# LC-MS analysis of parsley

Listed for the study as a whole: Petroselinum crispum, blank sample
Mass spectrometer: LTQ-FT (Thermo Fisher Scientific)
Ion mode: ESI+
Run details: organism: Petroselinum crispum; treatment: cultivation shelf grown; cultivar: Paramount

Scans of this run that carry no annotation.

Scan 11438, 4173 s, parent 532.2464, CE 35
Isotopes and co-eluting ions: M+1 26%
**VS (over 50%)** 457.285
**S (20 to 50%)** 215.027
**M (5 to 20%)** 290.190 514.181 180.985
**W (up to 5%)** 187.119 515.143 523.585 458.926

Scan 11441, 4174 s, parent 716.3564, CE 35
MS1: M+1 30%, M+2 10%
**VS (over 50%)** 587.456
**S (20 to 50%)** 698.357 569.439
**M (5 to 20%)** 308.151 697.265 641.626 441.436 409.294 309.257 680.488 586.226 423.273 568.765 699.464
**W (up to 5%)** 641.000 551.531 391.375 623.351 351.383 679.515 405.451 310.113

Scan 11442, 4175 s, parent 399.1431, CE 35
**VS (over 50%)** 381.159
**S (20 to 50%)** 380.385
**M (5 to 20%)** 321.211 339.124 389.470
**W (up to 5%)** 357.666 363.426 311.232 354.334 304.120 277.315 353.307 358.312 202.144 383.365 227.197 382.263 313.274 334.222 122.994 341.218 375.058 329.189 301.199

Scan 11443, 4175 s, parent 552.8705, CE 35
**VS (over 50%)** 405.285
**S (20 to 50%)** 423.167
**M (5 to 20%)** 477.306 179.014 308.206 406.263
**W (up to 5%)** 277.185 534.365

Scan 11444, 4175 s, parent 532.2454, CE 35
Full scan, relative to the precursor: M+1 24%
**VS (over 50%)** 457.284
**S (20 to 50%)** 214.984
**M (5 to 20%)** 290.076 181.139 514.381
**W (up to 5%)** 187.070 243.001 336.109 513.377 523.345

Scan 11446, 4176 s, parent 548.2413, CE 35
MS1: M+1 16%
**VS (over 50%)** 401.233
**S (20 to 50%)** 530.299
**M (5 to 20%)** 473.299

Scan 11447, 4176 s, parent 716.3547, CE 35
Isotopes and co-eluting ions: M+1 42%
**VS (over 50%)** 587.408
**S (20 to 50%)** 569.417 698.499 641.448
**M (5 to 20%)** 697.755 441.380 409.446 308.163 680.511 484.370
**W (up to 5%)** 391.345 623.426 699.423 423.318 309.109 406.333

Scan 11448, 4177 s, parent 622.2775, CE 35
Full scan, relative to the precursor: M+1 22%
**VS (over 50%)** 475.342
**W (up to 5%)** 474.140 493.265 603.733 604.477

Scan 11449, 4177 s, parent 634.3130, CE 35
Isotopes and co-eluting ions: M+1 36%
**VS (over 50%)** 505.321 359.247
**S (20 to 50%)** 313.199
**M (5 to 20%)** 402.299 385.372 559.421 209.115 488.424 295.152 487.695 326.183 616.424 238.167 413.286 615.270
**W (up to 5%)** 235.068 223.016 325.119 357.232 191.127 249.127 303.119 383.474 486.254 353.279 617.374 207.014 381.212 193.058 221.193 245.119 587.637 591.472 599.238 263.116 590.532

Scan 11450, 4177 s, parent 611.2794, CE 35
**VS (over 50%)** 593.340
**S (20 to 50%)** 575.351
**M (5 to 20%)** 399.275 393.282 557.405 561.291 464.267 417.310 543.420 425.022 548.040
**W (up to 5%)** 381.335 423.347 592.175 446.135 482.306 576.180 447.251 441.153 443.234 530.836 429.173 391.303 403.365 558.409 534.979 565.507 579.555 516.432 406.383 515.258 530.021 322.016

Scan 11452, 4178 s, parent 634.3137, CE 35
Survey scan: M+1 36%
**VS (over 50%)** 505.387 359.258
**S (20 to 50%)** 402.230 313.197 488.399
**M (5 to 20%)** 385.236 559.525 209.111 504.728 616.403 295.217 413.382 238.124 327.311 191.121 209.985 326.322
**W (up to 5%)** 485.885 303.178 235.157 328.344 223.121 263.181 325.304 249.212 486.594 221.091 277.271 195.124 617.309 207.087 384.226 383.337 400.416 296.250 558.890

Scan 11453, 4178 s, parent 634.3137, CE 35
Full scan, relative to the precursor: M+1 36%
**VS (over 50%)** 505.288 359.199
**S (20 to 50%)** 313.174 506.244 402.211
**M (5 to 20%)** 385.272 360.312 559.355 488.380 209.078 295.200 617.425 238.030 235.067 191.235 616.406 487.516
**W (up to 5%)** 403.309 560.456 326.287 413.250 489.428 386.321 328.307 210.081 327.317 222.946 249.163 263.304 314.123 303.167 325.229

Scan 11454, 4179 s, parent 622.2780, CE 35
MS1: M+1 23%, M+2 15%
**VS (over 50%)** 475.304
**W (up to 5%)** 604.525 493.250 603.477

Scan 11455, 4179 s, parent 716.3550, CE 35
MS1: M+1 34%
**VS (over 50%)** 587.399
**S (20 to 50%)** 569.399 698.332 588.393 699.424 641.483 570.391
**M (5 to 20%)** 642.483 441.353 409.370 375.335 442.446
**W (up to 5%)** 484.211 391.356 680.451 681.452 343.313 423.312 551.530 623.395 578.216 624.383 485.472 467.405 424.492

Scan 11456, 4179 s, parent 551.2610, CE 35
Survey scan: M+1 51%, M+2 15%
**VS (over 50%)** 403.277 404.264
**M (5 to 20%)** 421.165 475.314 476.411 533.280
**W (up to 5%)** 532.391 422.189 534.370 274.086 179.033 308.227

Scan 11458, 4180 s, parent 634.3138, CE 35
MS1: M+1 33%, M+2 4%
**VS (over 50%)** 505.295 359.229
**S (20 to 50%)** 313.216 506.295 402.202
**M (5 to 20%)** 360.328 559.345 385.293 488.353 209.063 295.230 238.086 326.205 560.325 191.150 210.084
**W (up to 5%)** 403.222 413.203 223.165 487.254 325.279 206.965 235.074 617.340 616.393 263.160 386.247 221.015 328.277 327.251 489.348 381.228 314.070 277.303 303.296

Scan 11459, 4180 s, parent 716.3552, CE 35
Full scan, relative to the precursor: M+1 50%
**VS (over 50%)** 587.423
**S (20 to 50%)** 698.388 569.368 588.419 699.433 570.420
**M (5 to 20%)** 641.384 441.301 409.295 642.458 375.380
**W (up to 5%)** 442.414 551.409 484.269 423.428 680.404 681.470 391.371 578.243 410.430

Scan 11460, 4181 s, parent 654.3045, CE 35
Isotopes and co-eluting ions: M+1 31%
**VS (over 50%)** 403.364
**W (up to 5%)** 421.265 636.358 216.192 234.236 635.356

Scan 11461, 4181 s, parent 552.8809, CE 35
**VS (over 50%)** 405.282
**S (20 to 50%)** 423.151
**M (5 to 20%)** 477.312 178.982 406.249
**W (up to 5%)** 308.194 277.183 534.282

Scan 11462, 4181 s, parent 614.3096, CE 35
**VS (over 50%)** 595.338 596.479
**S (20 to 50%)** 577.403 581.313 604.984
**M (5 to 20%)** 582.448 578.513 559.416 485.565 467.373 466.409 553.778 395.165 493.250 437.317 563.384 566.911 526.793 399.179 401.765 533.239
**W (up to 5%)** 517.265 453.349 562.359 575.226 528.246 375.331 540.896 444.303 539.172 388.474 374.362 498.239 585.828 509.376 597.291

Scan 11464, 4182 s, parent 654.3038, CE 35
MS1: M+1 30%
**VS (over 50%)** 403.273
**W (up to 5%)** 635.499 636.379 421.110

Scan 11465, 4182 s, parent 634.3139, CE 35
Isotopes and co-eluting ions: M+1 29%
**VS (over 50%)** 506.304 360.251
**S (20 to 50%)** 359.245 505.255
**M (5 to 20%)** 507.298 313.159 403.318 560.507 361.308 314.091 489.322 402.353 386.297 326.300 327.255 209.164 385.258 488.212 210.120
**W (up to 5%)** 296.227 617.453 561.500 328.280 238.225 191.200 295.207 490.291 404.310 211.142 618.472 315.265 239.058 414.291 235.132 263.213 304.280

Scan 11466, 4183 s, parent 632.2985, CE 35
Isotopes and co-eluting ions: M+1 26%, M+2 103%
**VS (over 50%)** 485.240 382.350 295.174
**S (20 to 50%)** 356.236
**M (5 to 20%)** 384.317 400.286 557.533 503.130 307.160 348.260 614.457 349.242
**W (up to 5%)** 204.196 417.242 333.236 357.361 429.403 439.267 192.032 613.374 314.253 402.665 288.318 300.290 335.213 283.097 375.374 194.170 219.970 347.118 594.842 556.871 246.192

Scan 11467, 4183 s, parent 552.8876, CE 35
**VS (over 50%)** 405.297
**S (20 to 50%)** 423.171
**M (5 to 20%)** 477.351 179.053 406.332
**W (up to 5%)** 308.120 424.288 534.210 277.212 403.316 478.451

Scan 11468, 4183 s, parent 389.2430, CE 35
**VS (over 50%)** 372.309 260.231
**M (5 to 20%)** 371.198 159.012 130.073 174.073 354.296 258.303 232.249 259.217
**W (up to 5%)** 343.346 225.218 243.221 345.355

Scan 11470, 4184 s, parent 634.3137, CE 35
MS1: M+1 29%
**VS (over 50%)** 506.279 360.232
**S (20 to 50%)** 359.229 505.239 507.320 403.260
**M (5 to 20%)** 313.216 361.335 560.421 314.141 489.361 386.326 209.094 402.214 237.880 385.323 210.116 295.140 414.341 488.340 327.332 404.324
**W (up to 5%)** 387.295 326.240 296.142 561.427 191.156 328.284 617.446 618.469 490.354 235.161 239.254 211.005 263.053 315.224

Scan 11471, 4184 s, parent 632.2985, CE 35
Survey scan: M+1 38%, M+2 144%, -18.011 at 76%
**VS (over 50%)** 485.248 382.298 295.195
**S (20 to 50%)** 356.283
**M (5 to 20%)** 557.400 384.346 400.311 307.230 503.163 349.258 333.135 204.032
**W (up to 5%)** 614.472 416.373 348.256 300.292 429.059 417.346 246.175 357.351 361.126 326.370 192.030 260.271 613.408 375.196 347.398 439.310 293.052 220.079 403.313 249.243

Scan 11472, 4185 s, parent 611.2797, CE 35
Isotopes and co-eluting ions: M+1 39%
**VS (over 50%)** 593.308
**S (20 to 50%)** 575.332 594.337
**M (5 to 20%)** 399.197 576.390 393.161 557.305 548.287 561.371 558.290 464.310 417.272 443.371 543.323
**W (up to 5%)** 425.274 447.328 441.275 482.359 407.223 446.194 423.184 424.467 405.289 530.285 580.330 562.324 403.350 400.346 544.357 415.336 429.281 566.393 526.383 264.165 516.348 540.330

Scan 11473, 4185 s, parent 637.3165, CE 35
**VS (over 50%)** 507.293 361.265
**S (20 to 50%)** 360.260
**M (5 to 20%)** 506.324 359.152 404.332 561.363 508.309 315.082 490.349 314.115 313.150 505.329 387.314 191.100 362.218 619.533 327.245 403.397 211.134 328.222 386.379 209.218 402.267
**W (up to 5%)** 240.064 237.187 210.087 297.114 489.393 238.177 618.419 415.313 562.289 385.296 222.806 326.388

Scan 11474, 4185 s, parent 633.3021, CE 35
**VS (over 50%)** 485.262 382.294 295.096
**S (20 to 50%)** 356.270
**M (5 to 20%)** 383.302 486.416 557.330 384.319 400.278 307.103 203.974 296.115 503.248 357.332 401.264 614.611
**W (up to 5%)** 558.469 504.444 417.267 349.215 429.324 348.292 246.187 300.298 385.279 333.252 416.303 293.268 192.015 323.299 335.126 347.326 374.349 326.261 439.408 375.390

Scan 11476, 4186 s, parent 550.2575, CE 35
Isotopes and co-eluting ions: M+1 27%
**VS (over 50%)** 403.245
**M (5 to 20%)** 421.154 475.362
**W (up to 5%)** 308.123 532.323 474.546

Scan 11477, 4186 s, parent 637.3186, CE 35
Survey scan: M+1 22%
**VS (over 50%)** 507.306 361.264
**S (20 to 50%)** 360.388 506.423
**M (5 to 20%)** 404.239 359.237 561.367 315.154 508.422 490.285 314.106 387.281 362.363 505.284 313.155 211.130 297.254 618.443 210.189 403.251 402.254 386.293 327.351
**W (up to 5%)** 415.266 191.189 240.108 619.425 385.313 562.403 326.175 238.059 209.140 328.315 239.166 225.162 237.059

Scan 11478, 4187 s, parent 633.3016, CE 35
**VS (over 50%)** 485.280 382.317 295.132
**S (20 to 50%)** 356.258
**M (5 to 20%)** 486.327 383.313 400.308 384.287 307.171 557.334 357.368 204.097 296.157 349.242 417.286
**W (up to 5%)** 503.228 401.369 558.347 614.525 246.127 385.299 429.290 416.203 300.206 348.171 220.190 323.268 260.209 335.298 326.226 375.284 333.137 439.334 504.298 286.101

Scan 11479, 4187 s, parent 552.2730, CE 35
**VS (over 50%)** 405.377
**S (20 to 50%)** 404.322 423.343
**M (5 to 20%)** 477.370 422.715 403.342 534.266 179.042
**W (up to 5%)** 308.146 277.139 476.362 518.843

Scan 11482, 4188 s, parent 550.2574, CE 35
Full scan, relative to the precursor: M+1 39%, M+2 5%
**VS (over 50%)** 403.295
**M (5 to 20%)** 421.113 475.407
**W (up to 5%)** 532.407 308.176

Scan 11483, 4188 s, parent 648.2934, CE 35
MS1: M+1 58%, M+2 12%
**VS (over 50%)** 501.447
**M (5 to 20%)** 573.330 398.418 630.432 483.275 311.122
**W (up to 5%)** 309.171 519.397 297.188 555.446 269.165 295.150 416.062 365.348 629.724

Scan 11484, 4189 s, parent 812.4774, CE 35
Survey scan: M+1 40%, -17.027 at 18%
**VS (over 50%)** 683.297 794.565 561.945 682.043 569.396 406.664 632.870 732.380
**S (20 to 50%)** 559.397 524.748 768.465 628.574 475.536 780.512 643.392 560.538 552.001 766.594 657.390 762.447 386.413
**M (5 to 20%)** 773.581 709.615 535.257 790.855 540.221 644.421 795.619 364.653 502.584 674.615 767.401 526.228 635.582 691.641 714.319

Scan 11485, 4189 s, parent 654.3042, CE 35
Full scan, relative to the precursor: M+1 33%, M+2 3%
**VS (over 50%)** 403.312
**S (20 to 50%)** 404.334
**W (up to 5%)** 421.109 234.096 216.100

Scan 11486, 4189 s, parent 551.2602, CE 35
**VS (over 50%)** 403.285 404.346
**M (5 to 20%)** 421.151 476.308 422.256 475.318
**W (up to 5%)** 534.527 533.354 532.472 518.248 308.077 179.082

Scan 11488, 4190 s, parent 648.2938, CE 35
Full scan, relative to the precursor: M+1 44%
**VS (over 50%)** 501.371
**M (5 to 20%)** 573.445 629.437 630.240
**W (up to 5%)** 483.305 297.054 519.341 398.294 416.336 310.995 380.297 271.179 191.154 639.292 612.382 269.005 359.235 355.266 572.375 400.373 603.591 574.122 399.000 543.401 295.187 555.565 354.318 585.701
